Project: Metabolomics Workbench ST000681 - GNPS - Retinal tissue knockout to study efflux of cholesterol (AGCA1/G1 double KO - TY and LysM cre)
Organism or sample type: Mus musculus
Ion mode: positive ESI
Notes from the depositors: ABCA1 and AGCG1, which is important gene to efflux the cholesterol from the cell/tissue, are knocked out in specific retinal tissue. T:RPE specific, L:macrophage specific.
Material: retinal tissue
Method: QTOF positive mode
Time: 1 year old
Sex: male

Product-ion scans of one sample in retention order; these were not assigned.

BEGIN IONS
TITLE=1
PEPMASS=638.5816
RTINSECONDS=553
123.1135 30
279.1108 67
281.2773 23
509.1898 318
565.2249 96
565.2651 32
621.3132 999
621.6130 167
END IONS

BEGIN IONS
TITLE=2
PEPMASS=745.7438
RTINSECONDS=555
88.1132 180
642.6361 179
644.6426 113
679.6118 565
683.6321 999
697.5967 793
745.7406 171
END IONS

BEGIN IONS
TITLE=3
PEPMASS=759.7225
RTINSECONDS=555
102.0919 24
102.1286 26
184.0705 31
640.6243 49
642.6365 210
644.6398 97
679.6118 467
683.4444 22
683.6310 999
697.4513 30
697.5963 818
697.6993 24
699.5859 25
745.4967 21
745.5865 28
745.6207 26
745.6508 27
745.7274 142
745.7581 83
745.7905 26
759.7283 106
END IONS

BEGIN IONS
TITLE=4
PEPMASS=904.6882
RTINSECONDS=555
184.0724 27
355.2526 16
640.6303 48
642.6334 78
644.6444 38
647.4930 14
679.6112 234
679.6636 14
683.6268 505
697.4593 23
697.5990 420
745.5762 17
745.6313 14
745.7431 167
759.5692 60
759.6089 179
759.7153 60
759.7631 26
760.2285 19
844.6110 16
887.5601 15
904.6891 999
END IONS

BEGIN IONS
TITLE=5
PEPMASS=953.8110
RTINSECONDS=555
149.0233 24
205.0839 28
279.1593 203
360.3487 21
640.6288 315
642.6291 40
675.6667 256
679.6172 109
683.6264 233
697.6003 192
745.6961 28
745.7397 37
759.5789 57
759.6214 45
759.7054 32
904.6852 999
953.8013 70
END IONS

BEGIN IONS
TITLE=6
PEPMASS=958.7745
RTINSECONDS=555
205.0869 24
279.1593 113
301.1412 353
640.6277 343
642.6357 22
675.6647 150
679.6166 57
680.6212 999
683.6317 98
697.5972 86
745.7420 28
759.5872 29
904.6865 538
953.7924 56
953.8425 22
958.7771 465
END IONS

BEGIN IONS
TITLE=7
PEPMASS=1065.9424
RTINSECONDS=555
279.1601 29
301.1414 320
391.2848 41
640.6301 148
675.6710 95
680.6234 999
683.6319 55
697.6025 35
904.6838 299
958.7637 362
END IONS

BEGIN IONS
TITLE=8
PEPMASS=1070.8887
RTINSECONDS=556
301.1404 95
391.2850 44
413.2663 442
640.6289 113
675.6644 54
680.6208 999
683.6370 33
697.6078 20
904.6867 182
958.7742 204
1065.9526 33
1070.8997 482
END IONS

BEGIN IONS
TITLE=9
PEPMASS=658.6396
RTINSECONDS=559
313.2751 81
359.2745 22
360.3483 227
360.3724 68
385.2747 39
611.3915 21
623.4448 28
623.6161 29
640.6248 999
END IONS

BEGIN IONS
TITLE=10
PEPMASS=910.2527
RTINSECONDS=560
239.0943 29
299.0620 33
355.0706 102
356.0701 21
357.0666 40
358.0674 14
359.0299 42
429.0891 137
430.0896 31
431.0840 71
432.0884 28
433.0830 24
906.2601 672
910.2565 999
END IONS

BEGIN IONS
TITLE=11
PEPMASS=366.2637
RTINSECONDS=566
88.1133 999
149.0235 27
301.1415 416
366.2633 124
END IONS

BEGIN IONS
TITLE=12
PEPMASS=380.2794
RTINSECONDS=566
60.0843 38
102.1285 999
279.0919 23
301.1419 217
366.2619 240
380.2793 54
END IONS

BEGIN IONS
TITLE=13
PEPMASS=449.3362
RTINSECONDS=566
59.0634 246
121.0291 23
149.0239 999
167.0349 56
279.1601 56
391.2840 193
449.3371 81
END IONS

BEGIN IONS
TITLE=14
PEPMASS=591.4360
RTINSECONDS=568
135.1184 54
163.1457 40
173.1356 46
177.1626 39
181.0862 47
184.9692 48
189.1645 43
197.0808 450
263.1137 44
269.2038 38
269.2325 191
503.5267 79
504.3585 70
535.3427 54
535.3823 486
535.5417 115
560.2529 37
577.3605 140
577.4255 348
577.4506 95
577.5184 999
577.5807 89
END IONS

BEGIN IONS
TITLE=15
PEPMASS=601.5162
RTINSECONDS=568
163.1489 40
197.0814 215
203.1738 29
263.2351 30
265.2576 26
269.1381 24
269.2287 90
413.2743 23
533.3491 24
535.3828 183
535.5413 69
577.4272 227
577.4517 76
577.5208 498
577.6127 76
591.3652 53
591.4053 40
591.4453 212
591.4785 52
591.5994 45
591.6263 61
601.5184 999
END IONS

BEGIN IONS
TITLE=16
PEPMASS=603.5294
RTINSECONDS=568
123.1190 16
135.1182 24
197.0822 77
265.2550 42
269.2189 21
533.3531 21
535.3761 47
535.3997 23
535.5403 18
577.4175 65
577.4384 39
577.5225 202
577.5974 35
591.3514 18
591.4290 57
591.4719 43
591.5969 49
601.4373 48
601.5195 787
601.6191 40
603.5358 999
END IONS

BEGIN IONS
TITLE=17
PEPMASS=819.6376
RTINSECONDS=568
197.0800 31
265.2520 21
535.3809 44
577.4249 73
577.5181 111
591.4386 48
591.5980 22
601.5172 411
603.4445 110
603.5352 999
END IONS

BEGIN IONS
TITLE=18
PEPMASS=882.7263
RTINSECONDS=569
88.1130 53
601.5244 31
603.5375 81
819.6176 861
833.5847 999
882.7278 270
END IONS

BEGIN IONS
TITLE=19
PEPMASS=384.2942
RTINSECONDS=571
59.0505 218
88.1112 86
117.0953 49
131.0697 41
135.1180 46
175.1285 112
175.1389 71
233.1763 68
291.1900 47
293.1799 37
301.1434 104
302.1428 569
303.1859 59
303.2988 37
309.2287 39
321.1902 72
321.3239 44
338.1031 55
338.2189 685
338.2899 43
338.3412 641
367.2719 999
END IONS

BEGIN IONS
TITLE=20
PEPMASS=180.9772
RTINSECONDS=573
54.9879 145
56.9710 123
57.0398 74
61.0677 51
71.9528 110
98.9749 999
116.9859 234
117.0024 47
117.0531 187
117.0627 23
123.0853 216
134.9907 50
134.9951 183
139.9758 179
139.9994 77
140.0114 77
140.9940 77
158.0138 354
END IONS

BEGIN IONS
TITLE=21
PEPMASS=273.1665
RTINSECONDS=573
59.0631 141
69.0723 11
97.0743 89
128.9518 44
139.0481 59
139.9777 31
140.0032 115
140.9948 77
158.0097 112
163.0481 66
176.0182 34
180.9727 52
181.0557 70
181.0653 52
181.1285 17
198.9978 55
273.1685 999
END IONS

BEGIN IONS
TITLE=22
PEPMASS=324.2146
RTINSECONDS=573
57.0373 118
59.0513 232
87.0462 122
97.0655 111
101.0595 36
115.0738 243
139.9743 43
139.9960 43
149.0225 44
158.0104 40
159.0752 57
173.1148 101
175.1290 36
256.2622 58
256.2807 43
273.0829 60
273.1679 999
273.2182 75
289.1603 46
289.2003 207
306.2295 47
307.2299 111
END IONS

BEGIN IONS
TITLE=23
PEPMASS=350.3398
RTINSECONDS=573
69.0682 53
88.1166 101
140.1161 85
149.0192 64
158.0117 136
181.1218 43
181.1655 81
205.0825 69
241.1200 50
249.1620 51
271.1946 99
273.1641 901
279.1478 54
289.2008 95
307.2113 202
324.1621 58
324.1913 140
324.2194 144
324.2575 115
324.2963 43
324.3325 617
350.3427 999
END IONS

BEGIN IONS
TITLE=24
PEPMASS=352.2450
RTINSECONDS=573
59.0555 28
74.0983 999
87.0446 21
115.0765 45
149.0233 28
173.1148 26
273.1701 132
289.1967 30
307.2163 28
324.2021 46
324.2381 42
324.3228 171
350.1743 37
350.2126 29
350.3406 298
350.3741 29
352.2434 178
END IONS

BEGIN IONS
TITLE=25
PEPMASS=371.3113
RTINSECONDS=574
59.0626 222
88.1151 71
102.1286 58
129.0542 129
147.0639 127
149.0325 70
175.1316 55
181.0526 58
273.1682 531
279.1714 108
307.2065 149
324.1775 104
324.2210 158
324.2569 65
324.3265 345
350.2787 67
350.3405 861
352.2219 186
352.2500 322
352.2766 78
352.2903 68
352.3610 999
END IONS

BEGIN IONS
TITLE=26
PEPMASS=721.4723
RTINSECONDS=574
59.0632 313
281.1432 131
301.1401 903
307.1118 176
350.3419 261
352.2412 175
352.3573 232
352.3734 126
371.1641 115
383.3340 921
415.2115 821
425.3109 254
432.2379 184
432.2869 170
442.3364 320
442.3639 102
451.2202 158
475.2856 111
492.2972 99
492.4047 999
580.5355 210
580.5621 88
END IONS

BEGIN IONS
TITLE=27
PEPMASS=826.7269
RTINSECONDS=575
184.0734 296
313.2745 36
415.2157 32
492.3989 22
553.4610 25
680.6255 32
721.4864 275
760.4547 21
760.5800 945
760.7253 30
762.5942 999
809.6884 24
826.7321 188
END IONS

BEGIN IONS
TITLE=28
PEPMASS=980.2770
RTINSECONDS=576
221.0842 19
225.0427 8
239.0952 22
281.0514 32
295.1037 17
299.0622 63
341.0179 14
355.0704 96
359.0291 28
369.1211 13
415.0365 25
429.0892 152
503.1077 133
725.1628 5
963.2505 30
977.1447 12
980.2769 999
END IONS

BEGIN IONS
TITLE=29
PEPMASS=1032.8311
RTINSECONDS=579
184.0725 74
982.2788 176
1023.3053 933
1023.7537 21
1032.8354 999
END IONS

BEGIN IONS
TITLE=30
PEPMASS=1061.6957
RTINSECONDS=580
695.5035 52
717.4871 27
1032.8469 42
1040.7710 268
1045.7296 999
1061.6956 185
END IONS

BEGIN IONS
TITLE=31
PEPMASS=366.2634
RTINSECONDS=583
88.1134 999
301.1423 260
366.2648 192
END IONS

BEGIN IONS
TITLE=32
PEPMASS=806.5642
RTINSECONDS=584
184.0726 195
366.2671 53
380.2793 46
415.2852 22
478.3922 999
721.4695 24
743.4648 27
806.5640 813
END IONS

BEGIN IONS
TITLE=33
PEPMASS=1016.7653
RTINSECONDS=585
184.0729 156
366.2625 21
380.2782 26
478.3904 559
671.4990 67
743.4677 28
806.4466 46
806.5647 999
806.6553 65
806.7255 56
806.7900 67
1016.7708 541
END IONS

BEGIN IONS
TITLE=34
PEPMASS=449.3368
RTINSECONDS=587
59.0633 331
121.0285 123
149.0235 999
449.3394 126
END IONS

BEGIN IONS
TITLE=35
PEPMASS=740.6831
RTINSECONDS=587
301.1407 360
413.2674 999
439.3754 34
449.3419 136
467.4066 45
495.4441 37
523.4738 49
691.4216 249
691.6898 28
740.6754 177
END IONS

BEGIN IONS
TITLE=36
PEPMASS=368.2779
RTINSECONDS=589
59.0508 28
88.1131 999
89.1162 447
90.1197 64
101.0599 89
159.0638 22
175.1359 23
199.9660 67
217.1399 22
302.1432 21
323.3157 53
351.2022 33
351.2386 378
END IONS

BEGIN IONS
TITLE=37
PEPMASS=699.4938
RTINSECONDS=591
120.9634 10
429.2337 12
429.2696 7
579.5338 170
601.5154 198
699.4883 999
END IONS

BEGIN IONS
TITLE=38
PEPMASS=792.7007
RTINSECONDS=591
493.4155 22
519.4407 40
521.4609 170
547.4785 46
549.4847 41
579.5336 197
601.5184 253
651.5353 318
699.4927 999
699.6127 93
699.6832 112
734.5743 38
792.7098 411
END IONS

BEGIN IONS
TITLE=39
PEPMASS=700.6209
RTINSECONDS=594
143.0165 229
161.0262 30
413.3062 311
431.3185 31
580.5395 161
602.5212 206
683.5984 999
700.6249 608
END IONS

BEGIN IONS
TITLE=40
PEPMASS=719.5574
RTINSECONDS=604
184.0742 58
251.1303 51
353.3412 58
367.3567 44
381.3704 51
395.3892 999
409.3894 48
409.4094 154
423.4087 85
549.5615 698
563.4467 216
573.4608 111
574.4735 124
619.4713 265
651.6288 101
668.5082 44
668.5324 60
668.6566 928
668.7286 86
673.5530 71
673.5903 46
719.5498 235
END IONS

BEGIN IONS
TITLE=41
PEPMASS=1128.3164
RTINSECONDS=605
221.0846 19
225.0426 6
239.0954 18
281.0515 18
295.1031 19
299.0624 31
341.0184 8
355.0709 121
359.0292 15
369.1226 15
415.0375 12
429.0897 144
503.1085 56
577.1261 20
651.1467 12
925.7302 23
941.7031 14
1095.2614 7
1111.2930 51
1124.7062 13
1128.3151 999
END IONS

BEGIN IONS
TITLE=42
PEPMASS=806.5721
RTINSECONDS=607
184.0728 132
495.4341 34
509.4551 354
523.4722 320
537.4857 327
551.5042 49
565.5080 26
599.4989 22
723.4946 35
782.5682 320
782.7200 999
806.5629 597
END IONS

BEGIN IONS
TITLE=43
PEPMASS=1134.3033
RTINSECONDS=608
431.0912 20
601.5179 221
623.5043 52
673.5209 50
920.7750 26
929.7621 51
946.7886 999
1134.3037 993
END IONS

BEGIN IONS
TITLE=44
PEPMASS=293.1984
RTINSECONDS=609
59.0632 548
84.0819 290
102.1291 480
121.0297 290
121.0358 552
121.0449 174
128.9533 899
131.0857 453
131.9638 273
134.9919 92
138.0775 744
149.0251 999
153.0536 392
162.9341 202
163.0575 303
172.9889 104
179.9948 212
191.0010 365
191.0077 219
210.9977 115
237.1078 935
276.1933 658
END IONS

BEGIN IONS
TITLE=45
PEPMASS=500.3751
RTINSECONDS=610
59.0508 64
59.0589 31
102.1277 73
115.0780 38
117.0850 42
128.9549 46
149.0229 82
175.1321 182
233.0360 36
233.1731 153
237.1116 93
237.1281 30
275.2067 49
291.2094 40
293.1437 80
293.1771 135
293.1936 162
293.2129 222
293.2322 160
359.2448 144
483.3543 339
500.3807 999
END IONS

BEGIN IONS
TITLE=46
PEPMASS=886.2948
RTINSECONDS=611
547.4722 9
549.4873 17
551.5040 21
573.4861 48
575.5030 26
580.8264 42
581.8359 447
582.8368 45
612.8874 19
613.8921 232
614.8950 19
829.7299 9
846.7544 196
886.2965 999
END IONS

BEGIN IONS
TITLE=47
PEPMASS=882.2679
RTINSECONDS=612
573.4872 80
575.5034 319
577.5184 66
599.5005 269
601.5184 52
855.7455 113
872.7720 999
882.2715 104
END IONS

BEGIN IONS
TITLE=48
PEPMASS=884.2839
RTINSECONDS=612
573.4883 60
575.5043 247
577.5203 49
577.8211 44
578.8158 47
579.8207 137
580.8279 101
581.8412 42
599.5004 203
601.5226 47
610.8685 24
611.8829 60
612.8837 57
855.7496 112
872.7725 999
882.2737 257
882.5281 62
884.2847 456
END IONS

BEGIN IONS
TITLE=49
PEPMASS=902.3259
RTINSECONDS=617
523.4728 87
549.4880 258
551.5039 136
577.5169 76
596.8577 33
597.8628 397
598.8678 33
612.8828 14
613.8907 218
614.8937 15
796.7347 49
822.7540 358
902.3209 999
END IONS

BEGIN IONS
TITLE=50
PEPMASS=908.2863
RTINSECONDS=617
549.4880 50
551.5065 24
596.8575 41
597.8630 549
598.8693 45
612.8854 26
613.8912 304
614.8955 20
822.7518 112
902.3231 841
902.7275 229
908.2821 999
END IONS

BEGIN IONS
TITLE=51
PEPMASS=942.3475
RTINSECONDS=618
597.8579 76
613.8992 54
822.7526 26
854.7262 30
902.3286 247
902.7378 52
908.2825 999
939.7067 49
939.8138 442
942.3560 131
END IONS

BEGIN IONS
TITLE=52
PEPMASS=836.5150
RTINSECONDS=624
149.1343 59
184.0738 115
535.4749 89
537.4851 358
549.4494 34
549.4673 34
549.4938 255
551.5021 287
563.5052 999
563.5466 34
565.5212 251
577.5041 384
577.5271 173
577.5540 70
591.5369 182
651.5314 847
695.5085 102
END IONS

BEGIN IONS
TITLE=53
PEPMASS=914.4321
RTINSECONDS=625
577.5226 27
601.5231 93
603.5392 56
608.8629 109
609.8667 895
610.8737 999
611.8798 801
612.8859 509
613.8918 226
614.8955 36
627.5348 24
836.7752 32
883.7789 27
900.8065 269
911.4138 40
END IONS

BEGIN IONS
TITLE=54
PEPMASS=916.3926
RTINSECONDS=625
609.8701 84
610.8756 264
611.8793 999
612.8854 926
613.8914 490
614.8967 80
913.4185 43
914.3314 82
END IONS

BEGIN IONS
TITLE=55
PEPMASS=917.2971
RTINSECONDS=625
610.8821 27
611.8809 302
612.8856 999
613.8916 766
614.8976 159
914.4222 40
END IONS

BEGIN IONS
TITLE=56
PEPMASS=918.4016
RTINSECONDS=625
611.8986 61
612.8868 414
613.8924 999
614.8993 387
615.5226 49
615.8939 179
915.4244 40
END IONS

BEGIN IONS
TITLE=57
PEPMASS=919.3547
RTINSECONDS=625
612.8885 139
613.8931 999
614.8960 981
615.9042 146
916.4276 35
919.3539 920
END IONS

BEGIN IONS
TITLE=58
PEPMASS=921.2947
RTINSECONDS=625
612.8871 21
613.8941 163
614.8979 313
615.9000 118
616.9031 85
632.8560 7
633.8625 7
918.3590 13
919.3303 90
921.3021 999
END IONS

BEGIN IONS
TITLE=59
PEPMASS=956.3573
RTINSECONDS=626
59.0636 66
605.5528 150
614.8997 24
615.9020 49
616.9009 43
623.4994 21
629.5547 24
677.5533 34
921.3058 999
933.7874 39
937.2725 469
950.8256 715
951.3358 29
956.3627 770
END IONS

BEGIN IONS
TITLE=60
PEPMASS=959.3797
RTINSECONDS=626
59.0634 73
605.5521 28
612.8884 6
615.9028 9
616.9035 6
629.5533 9
649.5281 6
651.5436 6
677.5511 7
921.2987 232
937.2707 106
950.8184 173
955.7653 8
956.3613 260
956.7823 173
959.3813 999
END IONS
